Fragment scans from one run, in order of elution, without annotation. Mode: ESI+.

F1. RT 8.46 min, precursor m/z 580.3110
Peak,Ion m/z,norm. int.
1,279.0842,29
2,301.1400,596
3,302.1436,475
4,352.3530,78
5,363.3146,28
6,366.2648,274
7,380.2612,55
8,380.2779,61
9,380.3025,32
10,478.2501,33
11,478.3922,999
12,563.5615,80
13,580.3052,127

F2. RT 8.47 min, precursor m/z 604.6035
Peak,Ion m/z,norm. int.
1,252.2716,41
2,254.2575,26
3,264.2690,291
4,268.2959,28
5,282.2734,32
6,296.3243,25
7,301.1416,796
8,302.1438,738
9,352.2406,40
10,352.3497,83
11,366.2177,30
12,366.2644,226
13,380.2779,115
14,478.3885,999
15,563.5300,27
16,563.5778,74
17,580.2873,184
18,580.5394,641
19,580.5959,91
20,580.6304,42
21,586.5826,94
22,604.6028,672

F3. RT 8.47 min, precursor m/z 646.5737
Peak,Ion m/z,norm. int.
1,252.2671,44
2,262.2522,93
3,264.2697,421
4,268.3075,32
5,282.2805,62
6,301.1418,170
7,302.1471,142
8,361.2740,185
9,366.2598,34
10,366.2737,25
11,380.2652,26
12,478.3873,256
13,563.5877,25
14,580.5416,164
15,580.6084,36
16,600.6176,31
17,604.4980,35
18,604.6031,495
19,612.6048,86
20,629.5512,41
21,630.5472,32
22,630.6180,999

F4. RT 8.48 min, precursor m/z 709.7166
Peak,Ion m/z,norm. int.
1,88.1128,23
2,264.2648,47
3,301.1414,353
4,302.1398,36
5,361.2757,59
6,369.3391,41
7,370.3354,54
8,413.2661,999
9,478.3911,47
10,580.5420,29
11,604.6029,92
12,630.6215,283
13,646.5467,321
14,646.5941,87
15,674.5737,20
16,691.4197,225
17,691.4616,22
18,691.5887,405

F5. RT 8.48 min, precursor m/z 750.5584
Peak,Ion m/z,norm. int.
1,88.1135,148
2,184.0726,239
3,185.0771,48
4,301.1421,105
5,361.2752,35
6,370.3404,29
7,413.2684,401
8,580.2808,28
9,604.6059,72
10,612.6141,29
11,630.6171,109
12,630.6433,31
13,646.5458,240
14,646.6408,29
15,691.4147,118
16,691.5906,155
17,709.6541,34
18,709.7141,41
19,735.5734,717
20,735.6713,30
21,735.7328,153
22,750.5619,999

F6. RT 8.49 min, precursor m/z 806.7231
Peak,Ion m/z,norm. int.
1,184.0722,309
2,301.1399,43
3,361.2721,20
4,413.2683,155
5,494.4076,67
6,604.5977,21
7,630.6178,117
8,646.5516,77
9,646.5905,33
10,691.4186,65
11,691.5840,87
12,735.5750,452
13,735.7343,117
14,750.5547,999
15,750.7109,38
16,789.7095,68

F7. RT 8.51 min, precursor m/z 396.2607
Peak,Ion m/z,norm. int.
1,101.0595,28
2,118.1222,24
3,301.1421,307
4,317.1174,34
5,351.2383,27
6,383.2436,47
7,383.3309,999
8,396.2591,149

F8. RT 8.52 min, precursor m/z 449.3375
Peak,Ion m/z,norm. int.
1,59.0625,999
2,301.1418,69
3,383.3325,225
4,396.2614,111
5,449.3406,548

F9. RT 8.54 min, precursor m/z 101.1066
Peak,Ion m/z,norm. int.
1,55.0569,48
2,59.0634,999
3,60.0453,381
4,101.1064,864

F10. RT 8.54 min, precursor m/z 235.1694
Peak,Ion m/z,norm. int.
1,57.0703,108
2,143.1174,210
3,143.1520,999
4,179.1048,154
5,218.1085,24
6,235.1672,516

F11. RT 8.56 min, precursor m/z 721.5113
Peak,Ion m/z,norm. int.
1,59.0622,41
2,149.0217,215
3,167.0370,20
4,279.1608,39
5,301.1428,98
6,391.2837,150
7,413.2659,999
8,721.5031,300

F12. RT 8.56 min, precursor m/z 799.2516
Peak,Ion m/z,norm. int.
1,59.0627,23
2,225.0445,24
3,239.0950,52
4,299.0616,192
5,301.1431,24
6,355.0722,59
7,359.0291,79
8,391.2818,41
9,413.2674,253
10,415.0359,63
11,429.0875,83
12,503.1104,134
13,580.5440,25
14,721.4981,162
15,721.5363,50
16,758.2217,999
17,758.5753,76
18,799.2438,89

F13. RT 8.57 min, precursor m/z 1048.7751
Peak,Ion m/z,norm. int.
1,124.9991,8
2,184.0718,163
3,738.5468,10
4,758.2259,12
5,1024.7740,56
6,1045.4270,82
7,1048.7723,999

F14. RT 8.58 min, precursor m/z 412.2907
Peak,Ion m/z,norm. int.
1,59.0497,84
2,59.0628,39
3,87.0430,84
4,117.0895,54
5,130.1570,606
6,132.1438,53
7,169.1083,53
8,175.1349,481
9,233.1679,101
10,247.1921,32
11,302.1471,289
12,367.2751,999
13,384.2892,310
14,384.3035,40
15,384.3354,955
16,395.2667,476
17,412.2966,376

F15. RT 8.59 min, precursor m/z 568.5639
Peak,Ion m/z,norm. int.
1,175.1301,70
2,233.1733,92
3,284.2917,49
4,284.2993,37
5,302.1350,38
6,302.1556,38
7,302.1743,42
8,363.1866,46
9,367.2668,323
10,367.3029,56
11,384.2950,157
12,384.3343,500
13,391.2706,29
14,395.2657,215
15,412.2548,29
16,412.2943,237
17,475.3045,148
18,492.2345,54
19,492.4010,126
20,492.4314,54
21,551.5504,62
22,568.5685,999

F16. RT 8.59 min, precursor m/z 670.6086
Peak,Ion m/z,norm. int.
1,233.1628,40
2,283.2628,44
3,284.2932,101
4,302.1378,62
5,311.2989,62
6,312.3304,75
7,363.1701,53
8,367.2635,121
9,367.2810,83
10,384.2852,35
11,384.3090,57
12,384.3340,189
13,395.2651,115
14,412.2886,153
15,419.2299,27
16,475.3270,35
17,492.3119,83
18,551.5670,69
19,568.4185,39
20,568.5014,81
21,568.5717,999
22,652.6388,132

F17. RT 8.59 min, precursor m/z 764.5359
Peak,Ion m/z,norm. int.
1,184.0731,173
2,253.2454,64
3,282.2814,53
4,284.2931,95
5,311.2969,96
6,363.1666,57
7,367.2641,116
8,367.2826,138
9,384.2896,121
10,384.3312,360
11,395.2683,152
12,412.2924,250
13,419.2233,75
14,492.3916,84
15,551.5508,98
16,568.4800,72
17,568.5666,999
18,579.5316,749
19,623.5099,480
20,652.6647,311
21,670.6117,701
22,670.6462,701

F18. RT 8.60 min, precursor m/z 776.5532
Peak,Ion m/z,norm. int.
1,184.0706,65
2,184.0822,34
3,367.2673,58
4,384.3283,105
5,385.2801,106
6,392.3051,35
7,395.2602,40
8,412.2961,67
9,475.2961,35
10,568.4488,33
11,568.5651,388
12,579.5331,724
13,623.5037,288
14,635.5291,54
15,649.5186,31
16,652.6276,45
17,652.6555,45
18,670.6197,492
19,670.6648,113
20,764.5630,999
21,764.7206,38
22,776.5493,240

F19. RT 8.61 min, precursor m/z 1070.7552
Peak,Ion m/z,norm. int.
1,184.0733,9
2,865.7089,10
3,887.6915,141
4,888.6929,7
5,974.7629,71
6,1011.6843,228
7,1012.6930,10
8,1067.3414,22
9,1070.7568,999

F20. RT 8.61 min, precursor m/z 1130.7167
Peak,Ion m/z,norm. int.
1,887.6935,247
2,1011.6879,330
3,1070.7601,999
4,1071.7668,48
5,1130.7285,153

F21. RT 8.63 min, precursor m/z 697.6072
Peak,Ion m/z,norm. int.
1,59.0628,223
2,239.0965,40
3,295.1046,18
4,299.0535,7
5,312.3073,24
6,313.1205,18
7,369.1131,8
8,568.3170,10
9,577.5208,20
10,580.5231,22
11,580.5507,62
12,581.5584,30
13,582.5427,326
14,599.5070,24
15,630.6045,9
16,637.3139,14
17,648.6008,13
18,662.6358,11
19,679.5922,35
20,680.4279,20
21,680.6349,7
22,697.6024,999

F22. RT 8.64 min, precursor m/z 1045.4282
Peak,Ion m/z,norm. int.
1,184.0739,36
2,580.5366,87
3,581.5375,20
4,582.5455,295
5,592.5357,20
6,599.5101,32
7,648.5920,31
8,697.3650,22
9,697.4282,40
10,697.4831,147
11,697.5429,169
12,697.6077,999
13,698.2763,29
14,862.6767,69
15,986.6622,136
16,1025.7828,22

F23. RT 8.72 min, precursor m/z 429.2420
Peak,Ion m/z,norm. int.
1,59.0615,164
2,59.0664,21
3,88.1155,38
4,127.0819,23
5,128.9551,23
6,149.0943,37
7,165.0817,44
8,165.0931,57
9,177.0917,14
10,191.1122,28
11,317.2494,54
12,401.3186,82
13,429.2389,999

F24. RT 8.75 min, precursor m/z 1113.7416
Peak,Ion m/z,norm. int.
1,913.7036,79
2,1026.7849,21
3,1037.6932,133
4,1096.7734,999
5,1097.7778,20
6,1113.7502,194

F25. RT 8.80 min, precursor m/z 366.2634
Peak,Ion m/z,norm. int.
1,88.1127,999
2,121.0284,54
3,149.0235,438
4,366.2652,106

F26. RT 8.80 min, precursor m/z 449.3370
Peak,Ion m/z,norm. int.
1,59.0627,999
2,149.0228,130
3,279.0905,28
4,366.2647,299
5,449.3400,266

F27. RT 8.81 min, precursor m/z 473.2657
Peak,Ion m/z,norm. int.
1,59.0621,262
2,149.0236,233
3,219.0500,42
4,279.0942,97
5,366.2624,974
6,366.3282,20
7,366.3579,34
8,366.3842,20
9,449.2616,78
10,449.2937,22
11,449.3017,22
12,449.3405,999
13,449.4150,30
14,473.2668,297

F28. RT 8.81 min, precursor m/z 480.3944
Peak,Ion m/z,norm. int.
1,88.1124,460
2,89.1171,153
3,90.1089,69
4,149.0215,145
5,167.9922,121
6,171.1516,28
7,219.0519,31
8,279.0938,102
9,366.2026,41
10,366.2650,842
11,447.9310,27
12,449.3450,999
13,473.2626,392
14,473.2928,46
15,473.3226,65
16,473.3812,93

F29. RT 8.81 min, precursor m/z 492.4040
Peak,Ion m/z,norm. int.
1,60.0820,41
2,102.1273,999
3,149.0206,50
4,167.9895,43
5,279.0999,26
6,363.1668,73
7,366.2605,380
8,449.3384,449
9,462.2507,39
10,473.2617,192
11,473.2861,24
12,480.2597,67
13,480.3898,61
14,480.4097,57
15,492.4022,170

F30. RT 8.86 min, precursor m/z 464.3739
Peak,Ion m/z,norm. int.
1,74.0965,91
2,149.0233,149
3,279.1604,24
4,301.1427,65
5,391.2854,146
6,413.2667,999
7,464.3785,42

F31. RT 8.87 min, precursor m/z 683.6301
Peak,Ion m/z,norm. int.
1,59.0631,55
2,301.1412,999
3,413.2684,225
4,439.2097,32
5,478.3911,281
6,495.2570,157
7,495.2820,56
8,551.3279,226
9,579.2924,188
10,579.5428,292
11,607.4035,172
12,607.5602,57
13,625.5245,83
14,625.5654,33
15,625.6053,24
16,625.6554,41
17,645.6689,42
18,663.4512,515
19,663.5275,232
20,663.5672,32
21,663.6149,35
22,663.6499,45

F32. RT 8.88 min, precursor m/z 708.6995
Peak,Ion m/z,norm. int.
1,59.0628,237
2,301.1422,462
3,413.2665,976
4,478.3831,25
5,495.2678,57
6,579.2919,30
7,579.5391,68
8,607.3967,60
9,663.4463,122
10,663.5187,65
11,663.6685,20
12,683.6141,31
13,683.6480,47
14,691.4198,201
15,691.5208,34
16,691.5880,27
17,691.6647,34
18,708.6962,999

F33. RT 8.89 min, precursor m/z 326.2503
Peak,Ion m/z,norm. int.
1,59.0507,102
2,117.0886,26
3,121.0281,23
4,149.0223,524
5,150.0259,836
6,151.0276,999
7,175.1323,37
8,205.0903,31
9,206.0872,55
10,207.0906,129
11,281.1543,22
12,281.1650,70
13,309.2216,218

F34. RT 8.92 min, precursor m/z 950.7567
Peak,Ion m/z,norm. int.
1,184.0720,187
2,632.6309,55
3,672.6271,273
4,737.5701,27
5,737.7369,56
6,806.5664,999
7,806.7108,25
8,950.7554,592

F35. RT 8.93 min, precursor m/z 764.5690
Peak,Ion m/z,norm. int.
1,102.1270,24
2,184.0721,42
3,301.1415,999
4,579.5317,177
5,599.5100,170
6,623.5005,69
7,764.5652,556

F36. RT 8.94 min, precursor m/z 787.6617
Peak,Ion m/z,norm. int.
1,59.0627,41
2,88.1128,56
3,184.0738,123
4,185.0758,30
5,301.1408,999
6,579.5405,439
7,599.2592,30
8,599.4601,22
9,599.5101,217
10,599.5885,29
11,623.4813,47
12,623.5152,154
13,764.5237,178
14,764.5808,716
15,764.7267,22
16,764.7664,28

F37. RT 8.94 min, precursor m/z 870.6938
Peak,Ion m/z,norm. int.
1,184.0734,122
2,301.1419,629
3,385.2698,53
4,525.4313,208
5,579.5380,482
6,599.5023,239
7,599.5884,22
8,623.5050,193
9,764.5761,999
10,764.7041,26
11,764.7623,26
12,787.5188,92
13,787.5893,162
14,787.6318,285
15,787.6919,687
16,853.6566,63
17,853.6928,56
18,870.7029,700

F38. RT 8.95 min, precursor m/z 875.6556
Peak,Ion m/z,norm. int.
1,59.0628,75
2,184.0725,73
3,301.1404,195
4,385.2789,52
5,525.4310,158
6,579.5410,162
7,599.5056,65
8,623.5094,114
9,764.5771,477
10,764.7328,28
11,787.4792,35
12,787.5200,34
13,787.6127,167
14,787.6925,332
15,788.6191,135
16,835.6616,58
17,853.6736,69
18,870.4314,66
19,870.6097,38
20,870.6987,672
21,870.7963,38
22,875.6570,999

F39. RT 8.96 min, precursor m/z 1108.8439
Peak,Ion m/z,norm. int.
1,889.7053,59
2,976.7772,528
3,1013.7003,86
4,1050.7878,195
5,1072.7754,999
6,1108.8383,179

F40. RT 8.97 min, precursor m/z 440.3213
Peak,Ion m/z,norm. int.
1,87.0449,54
2,115.0727,32
3,198.9937,32
4,203.1283,41
5,219.0521,43
6,279.0931,105
7,366.1146,37
8,366.1780,25
9,366.2098,45
10,366.2621,999
11,366.3685,43
12,405.2872,32
13,423.2610,26
14,423.2900,33

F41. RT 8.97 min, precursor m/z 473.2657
Peak,Ion m/z,norm. int.
1,59.0632,249
2,159.0709,33
3,173.1144,23
4,175.1348,46
5,198.9908,62
6,233.1743,27
7,261.1803,35
8,279.0944,134
9,279.1213,22
10,311.1139,23
11,366.2086,78
12,366.2620,999
13,366.3509,42
14,405.3000,26
15,440.2422,28
16,440.2803,303
17,440.3173,162
18,440.3358,37
19,440.3651,37
20,440.4435,46
21,440.4525,28
22,473.2597,145

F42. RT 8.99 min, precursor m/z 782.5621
Peak,Ion m/z,norm. int.
1,184.0725,292
2,647.4509,234
3,734.5742,190
4,760.5818,702
5,762.5988,999
6,782.5654,333

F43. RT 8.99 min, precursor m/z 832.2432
Peak,Ion m/z,norm. int.
1,184.0723,200
2,239.0929,22
3,299.0616,40
4,355.0690,134
5,647.4574,48
6,734.5702,35
7,760.5829,149
8,762.5950,236
9,782.5690,143
10,788.6198,999
11,832.2377,663

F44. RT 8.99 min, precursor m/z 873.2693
Peak,Ion m/z,norm. int.
1,59.0617,33
2,184.0745,59
3,239.0945,49
4,299.0594,92
5,355.0693,217
6,359.0259,29
7,373.0820,29
8,415.0350,28
9,429.0871,38
10,503.1061,35
11,647.4625,32
12,734.5797,28
13,760.5943,125
14,762.6013,158
15,782.5704,117
16,788.4781,26
17,788.6155,999
18,832.2439,894
19,832.5887,57
20,832.6302,33
21,832.7257,26
22,873.2724,262

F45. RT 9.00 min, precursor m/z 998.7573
Peak,Ion m/z,norm. int.
1,184.0721,7
2,299.0606,9
3,355.0713,34
4,373.0835,8
5,429.0868,6
6,503.1104,6
7,647.4616,8
8,734.5806,6
9,760.5840,28
10,762.5997,39
11,782.5686,29
12,788.6123,202
13,815.6876,42
14,832.2404,214
15,832.5132,6
16,832.5751,13
17,832.6033,8
18,832.7051,12
19,873.2654,115
20,873.7045,9
21,939.6700,77
22,998.7578,999

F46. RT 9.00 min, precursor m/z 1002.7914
Peak,Ion m/z,norm. int.
1,184.0726,103
2,788.6203,14
3,815.6924,10
4,832.2433,15
5,873.2718,8
6,939.6832,17
7,998.7594,146
8,999.5883,21
9,1002.7887,999

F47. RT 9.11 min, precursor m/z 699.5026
Peak,Ion m/z,norm. int.
1,253.2500,5
2,357.2882,6
3,375.2941,5
4,429.2372,7
5,429.3008,17
6,447.2489,6
7,579.5345,190
8,601.5159,246
9,699.4929,999

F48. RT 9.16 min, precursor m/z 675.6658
Peak,Ion m/z,norm. int.
1,281.2832,64
2,300.3008,20
3,359.3462,23
4,360.3511,653
5,638.5928,117
6,640.6281,999
7,641.6954,381
8,641.9184,41
9,642.0854,313
10,642.1215,67
11,642.3007,242
12,642.4749,529
13,642.6685,217
14,642.8830,377
15,658.6393,80
16,675.6662,94

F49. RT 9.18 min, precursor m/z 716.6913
Peak,Ion m/z,norm. int.
1,59.0627,235
2,680.6241,999
3,716.6953,694

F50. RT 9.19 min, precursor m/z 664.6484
Peak,Ion m/z,norm. int.
1,361.3576,343
2,496.2672,9
3,552.3390,14
4,608.3912,14
5,621.3069,17
6,638.6208,145
7,646.6360,9
8,664.6486,999

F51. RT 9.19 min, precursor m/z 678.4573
Peak,Ion m/z,norm. int.
1,360.3539,26
2,361.3573,76
3,362.3597,80
4,363.3619,40
5,638.6198,61
6,641.6325,70
7,642.6379,77
8,643.6398,999
9,661.6508,22
10,664.6525,109

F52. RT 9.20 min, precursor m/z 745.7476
Peak,Ion m/z,norm. int.
1,88.1129,97
2,581.5364,39
3,641.6353,27
4,643.6415,443
5,696.5979,999
6,745.7429,154

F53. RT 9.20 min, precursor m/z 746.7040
Peak,Ion m/z,norm. int.
1,88.1127,76
2,89.0715,44
3,581.5485,35
4,605.5553,33
5,640.6301,48
6,641.6319,37
7,643.6390,442
8,680.6246,55
9,686.6266,36
10,696.5985,999

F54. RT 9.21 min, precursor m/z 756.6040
Peak,Ion m/z,norm. int.
1,337.2435,37
2,355.2526,172
3,373.2642,39
4,397.2975,12
5,415.3070,11
6,416.3120,12
7,605.5504,14
8,640.6301,24
9,643.6397,60
10,680.6207,22
11,686.6324,16
12,696.5924,475
13,745.7463,41
14,746.5938,32
15,746.7147,106
16,756.6103,999

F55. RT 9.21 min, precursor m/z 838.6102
Peak,Ion m/z,norm. int.
1,355.2510,209
2,373.2628,50
3,419.2482,39
4,643.6498,22
5,653.5477,61
6,696.5895,450
7,746.7145,38
8,756.6110,999
9,778.5925,314
10,838.6146,329

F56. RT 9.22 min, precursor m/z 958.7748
Peak,Ion m/z,norm. int.
1,301.1423,310
2,680.6238,999
3,696.5921,30
4,756.6080,88
5,778.5906,97
6,838.6202,75
7,958.7780,365

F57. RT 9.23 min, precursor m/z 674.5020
Peak,Ion m/z,norm. int.
1,359.3463,218
2,639.6221,999
3,657.6339,24

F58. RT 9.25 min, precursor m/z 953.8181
Peak,Ion m/z,norm. int.
1,205.0851,30
2,279.1583,141
3,360.3528,22
4,640.6295,331
5,675.6654,144
6,681.6260,999

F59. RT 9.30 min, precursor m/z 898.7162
Peak,Ion m/z,norm. int.
1,293.2257,48
2,311.2364,72
3,385.2736,204
4,479.4267,56
5,553.4615,999
6,555.4771,31
7,811.6134,30
8,838.5514,45
9,863.6940,224
10,881.7039,653
11,895.8565,24

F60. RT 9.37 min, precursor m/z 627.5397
Peak,Ion m/z,norm. int.
1,309.2786,608
2,337.3104,634
3,341.2999,28
4,561.5591,26
5,577.5183,264
6,593.5687,91
7,603.4270,27
8,603.4476,27
9,603.5369,999
10,603.6181,31
11,610.4886,25
12,610.5809,663
13,627.5369,370

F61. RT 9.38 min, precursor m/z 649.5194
Peak,Ion m/z,norm. int.
1,59.0635,10
2,143.0842,9
3,265.2543,10
4,309.2790,121
5,336.2480,9
6,337.3109,134
7,341.3003,18
8,577.5182,57
9,585.5644,9
10,593.5408,15
11,593.5739,12
12,603.4414,16
13,603.5375,273
14,610.3486,9
15,610.5032,20
16,610.5812,186
17,627.3261,14
18,627.4071,10
19,627.5342,300
20,627.6233,59
21,627.6702,10
22,649.5200,999

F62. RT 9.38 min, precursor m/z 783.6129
Peak,Ion m/z,norm. int.
1,309.2807,34
2,337.3096,37
3,577.5201,27
4,603.5356,135
5,610.5811,71
6,627.5370,117
7,649.5170,999
8,649.6223,94

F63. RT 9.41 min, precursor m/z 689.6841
Peak,Ion m/z,norm. int.
1,149.0187,26
2,351.2388,28
3,360.3516,92
4,374.3636,90
5,379.2285,49
6,396.2089,43
7,396.2320,37
8,396.2560,296
9,396.3391,28
10,396.3686,66
11,654.4566,24
12,654.6423,999
13,671.6542,24
14,689.6835,226

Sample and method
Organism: Mus musculus
Run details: sex: female; method: QTOF positive mode; time: 1 year old; material: retinal tissue; genotype: ABCA1/ABCG1 double knockout, RPE specific (Tyrosinase Cre)
Title: Metabolomics Workbench ST000681 - GNPS - Retinal tissue knockout to study efflux of cholesterol (AGCA1/G1 double KO - TY and LysM cre)
MassIVE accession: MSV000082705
